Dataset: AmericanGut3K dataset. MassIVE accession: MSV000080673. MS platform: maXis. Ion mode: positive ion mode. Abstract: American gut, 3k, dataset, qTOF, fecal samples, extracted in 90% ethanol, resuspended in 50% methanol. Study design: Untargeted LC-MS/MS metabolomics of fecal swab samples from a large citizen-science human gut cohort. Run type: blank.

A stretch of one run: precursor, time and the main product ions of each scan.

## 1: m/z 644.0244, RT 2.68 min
187.0924 67;
212.9106 33;
216.9793 79;
239.0547 35;
240.9132 42;
245.9098 58;
254.9202 50;
354.8882 38;
372.9892 38;
398.9731 37;
426.0007 63;
432.9255 48;
455.9742 42;
464.7612 38;
464.8712 42;
484.5143 50;
514.8616 35;
517.9289 31;
525.8691 38;
526.1444 31;
536.8710 33;
556.9255 37;
562.0388 42;
564.1558 63;
583.4207 46;
583.7586 60;
584.0087 37;
585.2612 37;
595.9346 37;
602.0225 35;
606.0804 38;
610.9193 56;
622.0376 48;
637.9727 37;
640.9921 100;
642.0164 44

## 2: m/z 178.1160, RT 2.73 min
91.0535 28;
118.9917 28;
119.0486 100;
134.9407 28;
136.9291 22;
159.9457 28;
163.0023 52

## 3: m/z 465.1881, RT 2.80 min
123.0139 11;
159.0066 8;
171.9575 6;
185.0825 8;
206.8975 7;
207.1354 10;
253.1124 8;
271.1757 11;
286.1909 6;
291.0085 6;
323.2265 9;
335.1416 7;
341.3180 10;
350.9340 7;
351.1813 7;
354.9226 11;
372.1540 12;
380.8778 7;
384.1534 7;
403.0391 11;
405.0248 6;
407.1937 7;
407.3259 5;
408.1963 6;
424.9475 9;
425.2750 10;
426.2648 8;
435.9078 6;
437.0423 7;
439.7931 6;
442.8072 9;
446.1706 8;
452.7651 11;
465.1900 100

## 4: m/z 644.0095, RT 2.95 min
82.9443 7;
149.1338 6;
247.9938 5;
252.1575 6;
289.9437 5;
300.8674 5;
320.8442 5;
329.8909 6;
332.9547 7;
342.8232 5;
345.9883 5;
387.2436 8;
417.0791 5;
426.8628 5;
434.0218 5;
474.9842 6;
477.2179 9;
512.7209 5;
530.8795 8;
541.7782 8;
575.5800 6;
579.1323 6;
581.8806 5;
600.9783 5;
602.0324 9;
625.2690 10;
634.0835 7;
640.9597 10;
641.0026 13;
644.0098 100

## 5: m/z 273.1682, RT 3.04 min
112.0855 70;
187.0819 100;
204.0655 57;
204.8716 87;
213.0556 46;
220.9728 92;
231.1243 51;
237.1131 84;
248.9018 43;
266.9096 70

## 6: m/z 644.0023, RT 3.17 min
198.0744 26;
235.9836 20;
273.9807 24;
282.8647 20;
285.0445 13;
314.0410 15;
343.9031 22;
380.8835 16;
383.7784 20;
428.8362 17;
451.8218 15;
481.0123 25;
497.8214 20;
499.7599 22;
506.3246 18;
517.7585 18;
518.0242 19;
562.8940 22;
564.9634 31;
582.0193 28;
582.8326 15;
583.8026 17;
583.9113 16;
590.9653 27;
601.9865 17;
602.3831 20;
605.9299 14;
612.2466 15;
619.1370 15;
636.9182 14;
637.9965 21;
641.0027 100;
641.2778 14;
641.3265 30;
641.9944 18;
642.3644 17

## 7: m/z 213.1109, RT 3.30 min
83.0203 8;
121.1000 5;
125.9897 9;
129.0863 8;
131.9278 6;
147.0173 6;
149.9408 11;
172.9582 6;
178.1424 9;
213.1115 100

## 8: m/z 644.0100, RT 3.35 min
193.9227 6;
259.9059 6;
295.3101 7;
317.0899 6;
322.7705 5;
327.8646 11;
328.0163 6;
351.0217 9;
380.8495 9;
394.0838 10;
407.3586 9;
428.9548 6;
435.9749 9;
455.2109 6;
515.7908 7;
523.1528 8;
526.1878 7;
532.0455 7;
537.9977 8;
542.0231 8;
548.6426 6;
561.3845 9;
562.7142 9;
564.9373 11;
602.0375 21;
620.8059 6;
623.0299 7;
641.4957 5;
641.8298 10;
644.0134 100

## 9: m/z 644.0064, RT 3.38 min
135.8195 11;
177.0180 6;
247.2864 6;
250.9114 9;
254.9253 9;
291.0529 9;
334.0354 9;
339.2221 8;
353.9744 9;
374.9138 8;
424.0603 8;
431.9936 6;
485.4943 10;
487.8849 8;
499.9879 9;
505.5687 9;
517.1696 7;
542.0280 5;
582.0234 5;
590.4235 8;
602.0265 15;
603.0236 6;
622.0197 8;
644.0104 100

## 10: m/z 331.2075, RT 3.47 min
98.9906 6;
134.9991 6;
190.9830 6;
219.0055 7;
224.9403 7;
227.2000 6;
239.1456 8;
244.8825 6;
254.0691 6;
270.0787 9;
308.8971 7;
309.2055 7;
320.9501 8;
329.0281 4;
329.1932 36;
331.2099 100

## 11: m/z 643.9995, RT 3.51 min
136.9315 5;
192.8872 10;
253.0486 6;
253.0759 6;
274.0393 9;
287.0718 7;
316.9781 10;
317.0782 7;
335.9659 7;
341.1930 7;
371.9566 6;
394.8164 6;
422.9138 6;
432.9754 6;
470.4283 9;
470.9311 7;
476.9818 6;
488.7853 6;
511.9797 8;
546.7463 8;
560.9995 7;
564.0184 10;
564.8776 6;
584.9791 10;
602.0375 7;
603.8391 6;
614.0377 7;
623.0507 7;
641.0153 16;
644.0077 100

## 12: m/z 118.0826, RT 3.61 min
87.5328 5;
116.0619 6;
118.0846 100

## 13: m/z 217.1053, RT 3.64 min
167.0444 11;
176.1053 13;
176.9269 7;
177.0161 6;
194.9581 7;
203.1122 8;
217.1054 100

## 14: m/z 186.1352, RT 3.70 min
75.0257 17;
84.9644 8;
97.9687 5;
107.0502 5;
114.9749 5;
117.9818 10;
127.0916 10;
128.9345 6;
140.9982 12;
142.9649 6;
144.0892 5;
145.1044 35;
147.0645 8;
147.0840 9;
153.1286 7;
157.0164 7;
161.9648 6;
162.9038 6;
163.1148 100;
163.9444 15;
164.1155 8;
164.9843 6;
166.9780 10;
169.9826 8;
179.9966 10;
181.1256 42;
181.9557 8;
186.1339 25

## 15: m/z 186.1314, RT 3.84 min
75.0273 16;
84.9573 7;
89.0396 7;
95.0121 12;
119.9503 7;
127.1015 11;
145.1030 28;
146.1014 8;
163.1147 100;
163.9404 14;
178.0725 8;
179.9924 6;
181.1204 33;
182.1156 8;
186.1300 13

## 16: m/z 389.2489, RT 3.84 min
116.9823 7;
135.0090 7;
140.0681 7;
167.0679 6;
195.1172 6;
204.0785 5;
209.9690 4;
218.8684 5;
246.9940 4;
249.0786 4;
255.8902 5;
265.0465 4;
293.0613 4;
296.2014 3;
297.9296 5;
302.8547 5;
305.8702 3;
312.1348 5;
318.9783 5;
321.8929 5;
348.4014 7;
371.0468 5;
371.2073 4;
371.3304 7;
373.9462 4;
387.2362 43;
389.2497 100

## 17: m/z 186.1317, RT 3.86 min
75.0267 8;
86.9679 8;
95.0863 5;
115.0373 7;
117.9818 6;
118.9414 5;
127.0936 19;
142.9609 6;
143.9351 5;
145.1048 17;
146.0973 5;
153.9867 8;
159.0100 7;
163.0915 5;
163.1139 100;
164.1158 5;
175.0011 6;
181.1250 4;
182.1263 14;
183.1258 8;
186.1307 32

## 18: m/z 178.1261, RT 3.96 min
91.0547 16;
116.0008 14;
118.9205 16;
119.0483 100;
154.9962 21;
159.0063 19;
167.0492 25

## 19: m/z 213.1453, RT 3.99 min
84.9592 10;
96.9879 14;
125.1023 8;
125.9827 12;
129.0918 6;
130.0628 6;
154.9294 7;
170.9599 6;
177.0936 7;
182.8837 8;
195.1217 7;
207.9303 6;
213.1439 100

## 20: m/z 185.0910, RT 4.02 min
75.0270 6;
81.0706 7;
91.0530 10;
93.0334 16;
99.0610 11;
112.9715 6;
117.0716 6;
126.0510 9;
127.0964 7;
131.9709 5;
135.0776 9;
142.9606 10;
143.9933 7;
144.0881 6;
145.1051 22;
145.9725 9;
163.1156 100;
166.9940 11;
167.0653 7;
178.9882 9;
181.1238 25

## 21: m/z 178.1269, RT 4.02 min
113.9619 5;
119.0499 16;
159.0135 7;
167.0400 7;
168.9925 6;
172.9549 6;
178.1236 100

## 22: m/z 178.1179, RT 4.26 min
74.9312 25;
97.9888 33;
119.0480 100;
141.0050 20;
165.0740 19

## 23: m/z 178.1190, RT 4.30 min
91.0547 10;
119.0494 22;
121.0996 5;
131.0894 10;
131.9971 7;
136.9216 7;
178.1228 100

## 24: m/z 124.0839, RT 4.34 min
84.9600 6;
90.9487 5;
112.0198 6;
124.0869 100

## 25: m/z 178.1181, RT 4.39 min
119.0476 31;
131.9739 7;
135.0925 5;
141.9364 4;
159.0135 7;
159.9721 8;
161.0425 4;
166.9754 4;
178.1214 100

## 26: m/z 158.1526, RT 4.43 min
97.0107 10;
102.0897 12;
115.9660 5;
119.0551 12;
123.0148 6;
128.9503 13;
139.9799 5;
158.1534 100

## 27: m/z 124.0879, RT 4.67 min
107.0625 5;
113.9639 5;
124.0880 100

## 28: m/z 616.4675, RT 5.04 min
164.9632 35;
182.9730 35;
191.9669 34;
208.9263 40;
210.9184 28;
212.9164 39;
223.9984 23;
227.9294 42;
229.9182 22;
245.9412 100;
246.9201 48;
247.9369 47;
250.9151 30;
254.9248 50;
264.9340 24;
267.9422 32;
274.9325 45;
287.9473 42;
289.9469 37;
290.9247 31;
309.9551 49;
311.9480 26;
316.9402 23;
331.9582 55;
352.9445 33;
373.9695 27;
391.9735 33;
393.9606 28;
413.9854 63;
455.9925 29;
475.9824 37;
477.9895 34;
540.0079 85;
558.0073 33;
581.4542 23;
616.4688 45

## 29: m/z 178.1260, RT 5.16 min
90.0605 7;
119.0478 21;
160.9913 6;
178.1237 100

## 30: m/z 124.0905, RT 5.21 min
84.9604 9;
115.9644 5;
124.0878 100

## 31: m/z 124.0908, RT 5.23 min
80.0487 100;
90.9483 59;
99.9470 75;
113.9580 94

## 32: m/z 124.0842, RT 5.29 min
99.9466 6;
105.0343 5;
124.0862 100

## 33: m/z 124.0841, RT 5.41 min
83.0618 5;
100.9489 5;
101.9498 5;
124.0866 100

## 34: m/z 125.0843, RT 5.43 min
80.0488 37;
84.9579 100

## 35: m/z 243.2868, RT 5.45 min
106.9702 14;
175.1510 19;
177.9614 14;
183.1723 13;
213.1076 16;
243.2903 100

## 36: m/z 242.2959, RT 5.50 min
85.0997 84;
127.1469 100;
141.0900 49;
178.0590 86;
199.1187 59;
223.0312 62;
237.0742 70

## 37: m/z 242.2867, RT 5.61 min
143.0655 12;
192.9824 8;
201.0825 6;
238.0393 6;
242.2854 100

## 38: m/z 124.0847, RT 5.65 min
84.0444 6;
124.0872 100

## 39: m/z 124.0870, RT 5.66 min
83.0607 7;
124.0861 100

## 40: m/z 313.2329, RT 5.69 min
95.0163 72;
95.0833 50;
121.1017 67;
127.1143 100;
148.0850 70;
149.0598 90;
181.0814 63;
185.0505 42;
226.9655 83;
267.2388 80;
295.2252 67;
306.9938 72
